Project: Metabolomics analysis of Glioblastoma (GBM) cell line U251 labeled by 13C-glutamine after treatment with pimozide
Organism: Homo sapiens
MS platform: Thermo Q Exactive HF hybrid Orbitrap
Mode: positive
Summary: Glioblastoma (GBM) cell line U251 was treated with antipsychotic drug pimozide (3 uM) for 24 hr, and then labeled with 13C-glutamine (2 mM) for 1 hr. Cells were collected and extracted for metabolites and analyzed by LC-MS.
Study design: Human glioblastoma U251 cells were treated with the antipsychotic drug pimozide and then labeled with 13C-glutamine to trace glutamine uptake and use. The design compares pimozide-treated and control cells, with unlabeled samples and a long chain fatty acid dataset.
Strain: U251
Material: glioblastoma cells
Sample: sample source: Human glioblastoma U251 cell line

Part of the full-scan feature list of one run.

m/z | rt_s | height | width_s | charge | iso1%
211.133 | 961 | 3.2e5 | 5 | - | -
267.120 | 961 | 2.4e5 | 4 | - | -
299.146 | 962 | 8.2e5 | 3 | 1 | 15
231.134 | 962 | 3.7e5 | 3 | 1 | 11
277.164 | 962 | 2.0e5 | 2 | - | -
294.190 | 962 | 1.9e5 | 3 | 1 | 24
259.153 | 963 | 2.3e5 | 3 | - | -
403.193 | 964 | 1.7e5 | 19 | 1 | 21
598.587 | 965 | 1.7e5 | 5 | 2 | 107
149.059 | 965 | 3.0e5 | 3 | 1 | 10
211.096 | 965 | 2.0e5 | 4 | 1 | 11
233.078 | 965 | 5.2e5 | 3 | 1 | 13
331.204 | 965 | 7.5e5 | 3 | 1 | 24
598.838 | 965 | 2.2e5 | 6 | 2 | 42
353.188 | 965 | 1.7e5 | 3 | 1 | 19
144.138 | 966 | 1.6e5 | 4 | - | -
179.106 | 968 | 2.5e5 | 10 | 1 | 15
123.099 | 968 | 1.7e5 | 29 | - | -
236.164 | 969 | 3.4e5 | 4 | - | -
288.035 | 970 | 7.9e5 | 3 | 1 | 13
310.017 | 970 | 7.1e5 | 3 | 1 | 14
139.075 | 970 | 2.6e5 | 4 | - | -
197.117 | 970 | 9.2e5 | 4 | - | -
295.151 | 971 | 2.4e5 | 4 | 1 | 17
500.306 | 971 | 1.5e5 | 2 | 1 | 27
273.169 | 971 | 2.4e5 | 4 | - | -
209.117 | 971 | 1.5e5 | 6 | - | -
290.196 | 972 | 2.3e5 | 5 | - | -
343.172 | 973 | 2.6e5 | 3 | 1 | 22
237.109 | 973 | 2.9e5 | 5 | - | -
281.136 | 973 | 2.3e5 | 7 | 1 | 16
338.216 | 973 | 2.2e5 | 2 | 1 | 22
232.154 | 973 | 1.9e5 | 4 | - | -
181.122 | 974 | 5.5e5 | 7 | 1 | 13
311.182 | 974 | 1.8e5 | 4 | 1 | 19
243.206 | 975 | 3.3e5 | 2 | 1 | 14
265.188 | 975 | 1.7e5 | 2 | 1 | 18
341.156 | 977 | 2.1e5 | 21 | - | -
239.164 | 977 | 1.8e5 | 5 | 1 | 19
216.159 | 977 | 6.6e5 | 6 | - | -
